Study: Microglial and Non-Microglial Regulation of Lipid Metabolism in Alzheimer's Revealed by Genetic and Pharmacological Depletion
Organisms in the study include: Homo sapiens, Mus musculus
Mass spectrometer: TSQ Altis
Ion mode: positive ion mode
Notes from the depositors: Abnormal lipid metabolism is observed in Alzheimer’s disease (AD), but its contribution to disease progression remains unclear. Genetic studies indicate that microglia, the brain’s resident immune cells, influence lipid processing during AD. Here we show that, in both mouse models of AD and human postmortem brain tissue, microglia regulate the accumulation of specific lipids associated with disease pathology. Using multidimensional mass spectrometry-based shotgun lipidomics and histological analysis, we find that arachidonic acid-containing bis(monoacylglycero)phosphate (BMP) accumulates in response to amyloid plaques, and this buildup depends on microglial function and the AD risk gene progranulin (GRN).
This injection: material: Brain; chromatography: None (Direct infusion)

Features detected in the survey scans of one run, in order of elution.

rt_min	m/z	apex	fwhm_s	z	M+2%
0.57	839.5	5.5e5	13	-	-
0.57	763.5	5.5e5	274	-	-
0.57	706.7	5.0e5	13	-	-
0.57	941.4	4.3e5	12	-	-
0.57	981.6	4.2e5	7	1	-
0.57	868.8	3.4e5	3	-	-
0.58	832.6	9.8e5	4	-	-
0.58	605.3	5.7e5	25	-	-
0.58	635.3	5.2e5	17	-	-
0.58	830.4	4.9e5	4	-	-
0.58	730.0	4.3e5	4	-	-
0.58	912.4	4.2e5	38	-	-
0.58	911.2	4.0e5	11	-	-
0.58	718.5	4.0e5	27	-	-
0.58	536.4	3.7e5	4	-	-
0.58	830.0	3.7e5	5	-	-
0.58	645.9	3.7e5	10	-	-
0.59	545.2	8.1e5	7	-	-
0.59	610.3	5.4e5	17	-	-
0.59	777.8	5.2e5	5	-	-
0.59	902.7	5.0e5	269	-	-
0.59	732.6	4.7e5	6	-	-
0.59	869.6	4.5e5	35	-	-
0.59	638.7	4.3e5	4	-	-
0.59	585.2	4.0e5	28	-	-
0.59	634.4	3.9e5	268	-	-
0.59	911.8	3.5e5	10	-	-
0.59	711.3	2.9e6	282	-	-
0.59	537.3	9.1e5	15	-	-
0.59	998.1	4.5e5	10	-	-
0.59	518.2	4.3e5	38	-	-
0.59	714.3	4.1e5	28	-	-
0.59	686.8	3.9e5	4	-	-
0.59	953.5	3.9e5	46	-	-
0.59	657.9	3.8e5	8	-	-
0.59	644.3	3.7e5	14	-	-
0.59	581.3	3.7e5	9	-	-
0.59	959.5	3.5e5	35	-	-
0.60	528.2	6.7e5	31	-	-
0.60	733.1	5.8e5	5	-	-
0.60	554.3	5.0e5	22	-	-
0.60	721.0	4.2e5	10	-	-
0.60	888.5	4.0e5	33	-	-
0.60	567.8	4.0e5	15	-	-
0.60	827.9	3.9e5	7	-	-
0.60	559.1	3.8e5	13	-	-
0.60	985.5	3.7e5	290	1	-
0.61	675.9	5.0e5	19	-	-
0.61	759.1	4.5e5	6	-	-
0.61	932.6	4.4e5	21	-	-
0.61	873.5	4.4e5	31	-	-
0.61	962.8	4.3e5	4	-	-
0.61	550.7	3.9e5	3	-	-
0.61	825.2	3.6e5	6	-	-
0.61	884.7	3.5e5	9	-	-
0.62	805.0	6.6e5	5	-	-
0.62	824.6	6.5e5	3	-	-
0.62	842.4	5.6e5	7	-	-
0.62	708.7	4.4e5	6	-	-
0.62	851.7	4.2e5	9	-	-
0.62	914.1	4.1e5	6	-	-
0.63	698.4	8.7e5	3	-	-
0.63	699.3	7.2e5	7	-	-
0.63	591.1	4.7e5	21	-	-
0.63	580.9	4.4e5	12	-	-
0.63	687.7	4.0e5	9	-	-
0.63	612.0	4.0e5	18	-	-
0.63	822.0	3.9e5	6	-	-
0.63	715.2	3.4e5	5	-	-
0.63	504.1	3.4e5	10	-	-
0.64	922.5	6.0e5	24	-	-
0.64	920.6	5.7e5	2	-	-
0.64	821.5	5.1e5	280	-	-
0.64	640.2	4.9e5	43	-	-
0.64	777.0	4.5e5	4	-	-
0.64	658.3	4.4e5	266	-	-
0.64	642.6	4.2e5	9	-	-
0.64	927.8	4.2e5	24	-	-
0.64	727.1	4.1e5	14	-	-
0.64	865.5	4.0e5	22	-	-
0.64	957.4	3.6e5	15	-	-
0.64	986.0	3.6e5	10	-	-
0.64	872.4	3.6e5	17	-	-
0.64	970.5	3.5e5	11	-	-
0.64	560.1	3.5e5	6	-	-
0.64	888.1	3.5e5	13	-	-
0.64	828.4	9.2e5	5	-	-
0.64	705.4	8.1e5	26	-	-
0.64	827.4	7.1e5	21	-	-
0.64	802.5	6.9e5	277	-	-
0.64	724.1	6.1e5	14	-	-
0.64	820.5	5.3e5	7	-	-
0.64	592.2	5.3e5	18	-	-
0.64	613.1	5.2e5	8	-	-
0.64	747.4	5.1e5	24	-	-
0.64	580.4	4.4e5	5	-	-
0.64	918.9	4.1e5	13	-	-
0.64	668.4	4.0e5	11	-	-
0.64	708.2	4.0e5	14	-	-
0.64	868.6	3.9e5	6	1	-
